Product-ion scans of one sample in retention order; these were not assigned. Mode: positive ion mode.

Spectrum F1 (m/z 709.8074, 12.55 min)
227.019:6 319.121:6 351.081:3 395.112:31 396.026:8 413.089:66 414.100:11 487.220:3 505.243:48 506.256:12 599.337:100 600.296:38 601.314:6 704.391:11 705.385:9

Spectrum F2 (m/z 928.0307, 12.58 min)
333.125:4 369.080:20 377.064:21 395.107:8 413.109:33 414.128:7 493.234:10 519.208:9 537.273:42 538.291:13 539.323:5 555.293:17 556.294:5 563.283:14 564.268:5 581.324:40 582.327:10 599.332:5 625.332:3 723.452:100 724.436:45 725.431:11 741.468:7 767.473:49 768.470:24 769.473:7 909.590:4 925.642:24

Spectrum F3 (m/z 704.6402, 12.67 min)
231.997:13 249.985:3 350.018:96 351.024:18 352.042:4 367.992:12 477.100:25 478.103:6 577.229:100 578.179:24

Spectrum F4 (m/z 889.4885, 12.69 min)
337.153:18 338.022:11 355.021:17 413.047:35 481.114:10 497.042:29 499.234:13 515.256:39 515.947:11 516.230:19 517.203:12 599.357:10 665.132:13 665.869:11 683.202:10 684.154:17 685.419:100 686.308:33 686.451:16 699.965:13 700.703:11 701.340:37 702.195:20 868.749:14 869.321:11 869.576:47 870.546:33 871.502:27

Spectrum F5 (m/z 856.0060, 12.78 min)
395.089:10 413.069:39 414.150:10 447.150:12 465.156:32 466.195:9 553.262:3 599.281:21 600.305:7 633.397:6 651.423:100 652.362:39 653.360:6 711.406:4

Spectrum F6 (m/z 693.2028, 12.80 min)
296.116:14 309.947:17 337.132:35 355.085:19 420.836:23 462.179:23 491.151:21 505.215:20 543.174:36 552.349:61 553.222:15 567.569:21 579.190:75 579.890:33 580.214:68 581.116:15 610.941:15 611.251:78 612.237:100 613.224:20 657.715:15 673.493:50 674.233:27 674.530:16 675.400:23 675.632:37 676.465:23 691.350:23

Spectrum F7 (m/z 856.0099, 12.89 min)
238.991:8 243.053:5 311.030:12 399.111:6 413.010:34 414.069:12 427.929:6 447.125:21 448.254:9 465.185:25 466.197:15 483.304:5 557.522:5 575.401:5 599.328:61 613.340:6 616.430:10 633.250:6 651.368:100 652.379:37 698.494:6 754.370:5 772.435:8 811.385:9 820.522:5 825.267:5 836.588:6 837.623:7

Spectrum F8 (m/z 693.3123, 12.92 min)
271.084:34 310.147:27 311.159:24 323.072:21 332.024:47 336.983:47 340.753:33 364.963:24 393.087:33 411.055:39 413.150:56 459.115:23 504.255:22 545.211:27 550.331:57 555.275:34 592.303:24 608.868:26 609.194:27 610.420:27 611.188:32 611.364:22 646.678:30 658.240:24 674.239:71 675.558:22 676.538:54 691.428:100

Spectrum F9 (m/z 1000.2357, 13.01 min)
395.116:7 405.152:11 406.056:3 413.094:22 414.094:4 423.027:3 591.319:12 592.278:5 599.296:18 600.329:6 609.339:50 610.347:14 611.329:4 697.345:3 777.529:8 795.554:100 796.513:40 797.510:10 855.669:4

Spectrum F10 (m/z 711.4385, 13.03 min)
243.022:18 352.056:14 395.084:68 413.131:96 414.093:34 428.091:14 433.000:21 454.147:17 473.209:19 507.174:51 529.152:13 570.343:18 578.429:13 599.297:100 600.152:18 601.420:26 608.310:13 664.342:19 665.101:16 665.400:26 667.117:14 692.425:21 693.256:24 693.486:15 693.719:14 694.301:26 694.661:41 709.368:20

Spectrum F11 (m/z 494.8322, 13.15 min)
177.021:13 266.209:13 270.153:100 271.178:13 298.216:17 299.084:12 477.150:8

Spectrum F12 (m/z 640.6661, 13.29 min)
196.959:12 255.127:9 283.130:100 284.011:10 372.084:9 374.428:7 378.037:12 400.866:5 427.116:7 429.085:5 432.240:6 432.959:13 444.241:5 459.303:9 499.932:6 513.178:6 523.553:5 530.210:4 559.297:11 560.178:7 579.277:5 603.303:7 609.241:21 618.214:11 621.337:13 622.275:9 622.558:8 624.553:12

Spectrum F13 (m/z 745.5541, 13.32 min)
328.808:27 335.003:29 412.991:35 433.130:55 462.962:39 489.375:47 491.182:25 497.176:24 510.144:27 541.333:24 548.554:25 563.157:24 575.112:57 581.147:27 585.318:27 603.572:88 654.312:25 664.485:42 665.435:28 666.459:31 687.357:37 699.335:23 725.458:33 726.065:29 726.428:64 727.459:100 728.403:80 743.489:64

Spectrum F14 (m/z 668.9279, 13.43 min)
283.160:74 284.109:18 311.101:100 312.147:15

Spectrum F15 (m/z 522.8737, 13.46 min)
270.172:69 271.214:7 298.231:100 299.339:16 311.116:3 450.211:3 459.178:3 489.147:4 504.209:6 506.116:4 507.366:10

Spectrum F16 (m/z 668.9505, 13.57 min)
226.959:15 264.084:11 283.044:47 284.138:38 311.089:100 312.127:24 313.209:14 384.182:16 413.102:17 414.039:9 457.179:13 458.900:11 511.210:10 527.084:21 552.365:14 567.413:14 582.147:14 586.292:20 597.240:18 608.522:12 610.209:14 629.210:12 634.414:9 642.242:24 649.341:13 650.333:22 651.250:16 667.444:11

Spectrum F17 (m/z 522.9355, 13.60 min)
268.032:9 270.204:70 271.154:18 298.235:100 299.058:7 335.928:8 338.965:5 395.899:11 408.084:9 421.926:3

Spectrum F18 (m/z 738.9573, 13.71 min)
236.045:17 456.213:100 457.213:29 458.250:4 474.251:52 475.225:15 482.235:57 483.211:16 500.251:23 501.270:4

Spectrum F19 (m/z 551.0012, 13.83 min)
204.991:4 206.210:11 237.178:6 250.991:8 298.185:100 298.900:3 299.181:40 300.146:7 339.072:7 343.928:3 473.241:4 505.151:3 507.158:9 534.425:11 549.366:6

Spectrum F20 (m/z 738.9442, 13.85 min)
236.037:15 412.261:3 456.236:100 457.214:32 458.191:5 474.251:49 475.259:11 482.265:51 483.237:18 500.260:15 501.250:5 733.522:42 734.544:28 735.592:8 736.512:5

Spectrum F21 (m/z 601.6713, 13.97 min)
178.057:26 222.928:8 238.741:11 248.991:7 265.084:6 268.271:9 324.053:4 348.969:20 370.864:4 383.085:11 395.271:5 415.052:5 441.991:11 476.147:13 479.149:5 521.178:8 539.334:9 546.462:9 546.584:7 547.240:13 548.365:6 554.148:8 556.353:8 564.365:5 572.459:12 574.240:9 582.427:100 583.431:35

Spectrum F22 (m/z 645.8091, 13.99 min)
198.915:45 219.959:14 269.272:20 302.046:31 333.303:19 337.240:12 352.928:12 366.053:13 368.116:10 387.991:16 413.178:11 457.294:32 489.303:31 526.303:16 530.334:17 535.240:18 548.490:18 563.074:13 564.271:14 565.086:17 567.427:11 568.243:15 584.273:10 608.366:32 611.649:11 626.372:100 627.299:18 628.744:14

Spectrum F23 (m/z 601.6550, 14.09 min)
262.022:5 282.147:4 356.022:3 357.990:4 376.866:6 385.928:10 421.053:5 457.178:4 517.303:6 557.521:4 564.084:5 564.354:7 565.530:15 582.517:100 583.404:14 583.722:4 584.291:4 600.148:7

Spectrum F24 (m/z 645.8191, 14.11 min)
182.115:47 267.847:44 277.897:22 300.866:37 309.084:26 311.303:33 320.866:50 390.928:22 394.834:29 408.306:32 461.053:25 465.116:21 489.085:88 505.178:37 516.236:48 517.130:74 517.990:31 528.214:34 547.053:28 547.371:30 563.100:53 565.236:100 573.178:41 590.365:29 596.397:32 626.383:81 627.491:67 628.625:72

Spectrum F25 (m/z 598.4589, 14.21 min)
226.928:15 287.115:17 311.142:100 322.147:40 340.084:18 358.084:25 369.053:22 381.962:40 425.053:27 432.303:24 442.397:19 445.209:21 446.334:13 451.023:22 476.062:50 481.178:19 491.210:37 518.272:39 518.477:30 518.920:35 527.210:19 543.397:30 551.396:16 553.272:30 579.272:29 580.397:87 581.210:12 582.414:30

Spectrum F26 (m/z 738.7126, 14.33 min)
236.071:15 236.983:4 412.204:5 456.183:100 457.165:22 474.208:45 475.205:10 482.257:52 483.202:14 500.292:13 501.092:5 719.496:3 720.710:3 733.527:3

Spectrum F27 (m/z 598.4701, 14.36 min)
193.803:21 274.866:38 280.865:25 283.001:59 311.019:100 312.146:56 317.240:22 351.178:27 354.991:44 385.929:27 448.147:27 456.178:53 463.085:83 476.272:35 501.147:42 515.241:43 516.135:92 516.328:38 517.027:38 518.114:16 526.239:17 553.428:50 579.362:45 579.654:49 580.459:43 581.243:37 582.438:15 596.365:52

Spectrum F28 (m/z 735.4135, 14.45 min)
359.044:6 385.074:44 386.039:24 396.150:7 456.267:14 474.155:14 480.175:9 501.198:70 502.230:58 503.229:7 504.147:6 516.162:5 517.287:7 519.219:58 520.240:50 521.089:8 532.625:7 535.061:6 573.522:5 652.910:20 653.315:100 654.240:91 654.801:6 655.325:30 716.565:6 731.637:59 732.554:32 733.523:55

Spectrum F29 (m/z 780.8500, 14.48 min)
294.997:15 483.215:13 495.053:11 500.135:18 501.913:12 502.208:13 503.239:22 518.210:20 520.147:28 527.209:16 569.086:10 594.241:20 643.366:11 691.617:11 693.477:25 699.211:29 699.493:10 718.418:12 763.595:12 775.400:31 775.609:27 776.496:69 776.620:22 777.519:100 777.689:15 778.529:46 778.643:11 778.878:28

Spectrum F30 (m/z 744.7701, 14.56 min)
607.260:13 663.404:100 664.363:41 665.397:13

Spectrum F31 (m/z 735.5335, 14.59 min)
306.053:5 387.085:6 451.304:7 453.213:5 456.209:18 457.064:4 463.053:7 478.214:4 480.358:9 482.155:11 496.119:13 502.240:6 518.616:6 529.366:5 533.116:8 533.897:5 536.053:4 556.311:7 574.488:9 623.272:4 653.251:16 653.856:7 654.279:100 654.492:16 655.358:46 656.405:5 675.178:4 733.503:66

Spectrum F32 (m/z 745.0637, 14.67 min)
607.240:17 608.198:5 663.375:100 664.425:34 665.471:11

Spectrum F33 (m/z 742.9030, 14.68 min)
607.378:15 608.303:9 663.383:100 664.363:41

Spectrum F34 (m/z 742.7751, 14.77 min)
463.203:3 607.316:16 608.300:6 663.381:100 664.346:19

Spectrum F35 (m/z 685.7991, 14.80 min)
212.834:19 266.158:20 271.022:20 300.272:19 323.928:17 404.209:27 421.025:30 432.960:21 492.178:28 529.241:22 536.334:14 543.114:49 559.272:33 581.991:27 597.366:26 600.492:25 605.366:17 616.459:14 626.376:16 640.367:12 649.397:22 653.584:28 666.492:51 667.585:14 669.199:22 669.498:13 683.385:100 683.759:12

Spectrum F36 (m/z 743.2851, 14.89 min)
463.136:3 607.286:13 608.355:7 663.434:100 664.332:45 665.309:7

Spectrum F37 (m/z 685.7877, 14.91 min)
280.959:43 300.157:90 307.272:59 329.022:57 333.959:38 359.178:51 372.116:49 379.147:79 391.179:89 410.022:54 421.116:58 428.887:100 430.052:86 514.053:49 531.187:82 540.366:40 557.304:50 584.333:41 597.304:47 601.741:87 603.272:68 617.303:40 647.522:39 651.366:56 655.350:52 667.414:95 668.591:40 669.528:47

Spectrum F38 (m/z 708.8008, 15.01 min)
607.300:19 608.266:14 608.415:3 663.381:100 664.348:36 665.386:5

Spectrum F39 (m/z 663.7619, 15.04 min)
364.053:4 411.201:5 495.091:11 496.146:14 497.207:5 551.177:71 552.185:26 553.220:4 607.305:100 608.349:32 609.318:6 618.579:3 645.517:4 647.393:4

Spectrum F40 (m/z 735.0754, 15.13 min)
236.010:21 456.221:100 457.181:22 458.162:5 474.222:53 475.208:11 478.178:43 479.190:14 496.199:10 654.170:6 654.355:3 733.463:4

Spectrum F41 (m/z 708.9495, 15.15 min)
259.117:24 272.088:14 276.124:83 294.092:6 368.174:10 518.308:4 530.394:100 532.387:40 533.154:3 547.961:3 548.396:33 607.272:16 608.320:13 663.368:72 664.342:26 665.387:3 692.564:4

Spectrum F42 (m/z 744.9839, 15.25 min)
446.741:6 448.959:3 450.178:3 468.208:4 486.428:4 603.358:4 607.301:10 608.327:12 657.522:4 661.303:3 663.389:100 664.396:77 665.051:4 665.325:15 670.179:5 719.959:4 729.397:4 742.465:5

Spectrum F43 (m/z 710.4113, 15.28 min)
259.086:21 260.082:6 272.101:9 273.075:3 276.125:45 277.188:12 294.111:4 368.151:3 502.360:3 530.370:100 531.362:26 532.405:21 533.386:11 548.400:28 549.143:3 549.510:3 607.246:13 608.318:8 640.411:7 663.384:54 664.366:32

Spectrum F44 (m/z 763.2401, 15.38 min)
413.116:27 414.200:8 529.260:89 530.257:30 531.256:9 543.264:5 545.357:6 547.260:58 548.262:25 549.224:4 561.263:4 562.241:4 681.315:100 682.348:42 683.151:12

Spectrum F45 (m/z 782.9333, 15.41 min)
255.053:21 369.963:22 445.718:20 465.272:28 502.306:74 503.137:48 504.209:21 520.270:35 561.741:22 563.450:27 597.226:33 695.850:21 696.408:31 697.498:31 698.220:46 700.241:36 721.392:54 722.545:20 725.553:42 738.647:20 747.273:26 763.836:47 777.478:100 777.766:23 778.564:98 779.414:62 779.636:61 781.367:50

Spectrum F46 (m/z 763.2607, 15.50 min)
413.962:11 414.171:12 480.090:13 511.178:13 520.084:8 529.246:55 530.213:95 545.241:13 546.803:9 547.298:44 548.242:32 549.553:12 561.335:11 599.459:15 621.429:100 622.482:25 639.710:9 681.487:11 682.210:23 682.412:39 683.282:44 701.553:14 718.411:11 719.417:44 720.370:42 720.634:9 725.584:20 727.553:8

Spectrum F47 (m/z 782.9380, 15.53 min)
255.022:69 276.022:28 438.891:38 502.250:38 520.054:45 521.084:35 522.242:32 597.460:100 601.399:34 657.272:29 667.373:45 681.616:28 695.541:42 697.366:42 698.273:46 699.055:56 703.083:31 706.365:40 721.339:54 722.363:44 726.526:31 741.425:57 743.345:33 745.525:52 753.585:31 778.729:76 779.476:92 780.520:40

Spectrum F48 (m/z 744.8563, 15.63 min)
249.022:6 295.032:6 309.022:5 385.053:7 406.741:5 463.068:18 464.223:6 487.109:13 545.303:6 556.272:5 601.373:9 603.518:11 604.410:5 605.554:10 607.319:12 608.182:21 657.460:5 662.178:6 663.336:32 663.555:6 663.846:5 664.373:100 665.417:18 679.366:5 698.305:7 713.366:5 727.443:9 728.452:6

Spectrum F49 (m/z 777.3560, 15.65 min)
309.022:6 363.005:13 381.116:10 397.995:6 419.055:19 420.039:14 431.115:7 475.085:8 475.245:6 476.336:22 574.425:6 591.272:7 595.428:100 596.334:16 694.835:18 695.334:7 695.608:7 696.026:20 696.315:10 719.479:62 720.366:11 731.241:6 739.371:8 740.491:9 756.053:6 756.928:7 757.867:6 775.545:6

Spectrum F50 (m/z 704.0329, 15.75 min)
242.954:3 284.795:4 418.975:77 419.989:13 533.153:3 541.120:4 569.260:100 570.146:9 570.366:13 571.287:7 572.209:3 621.375:9 622.341:4 685.281:5 685.536:6 699.433:3 702.449:3

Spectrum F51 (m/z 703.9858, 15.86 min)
249.050:26 262.874:31 309.115:35 418.952:32 420.024:22 449.115:13 494.209:31 503.021:31 546.430:9 562.864:6 569.229:100 569.557:83 570.216:7 572.271:16 578.459:9 585.302:7 594.367:24 596.337:9 598.460:28 621.054:12 621.307:12 622.709:7 634.428:9 637.616:21 670.334:37 674.491:11 687.429:25 702.411:44

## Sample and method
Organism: Fungi
MS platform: amaZon X
Study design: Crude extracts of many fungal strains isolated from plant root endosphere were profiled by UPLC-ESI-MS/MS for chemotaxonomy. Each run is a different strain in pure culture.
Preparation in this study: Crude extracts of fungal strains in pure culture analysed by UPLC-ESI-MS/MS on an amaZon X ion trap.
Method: UPLC-ESI-MS/MS, amaZon X
Setting: root endosphere isolate
Material: crude extract of pure fungal culture
Data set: Metabolomics-based chemotaxonomy of root endophytic fungi - UPLC-ESI-MS/MS dataset
Accession: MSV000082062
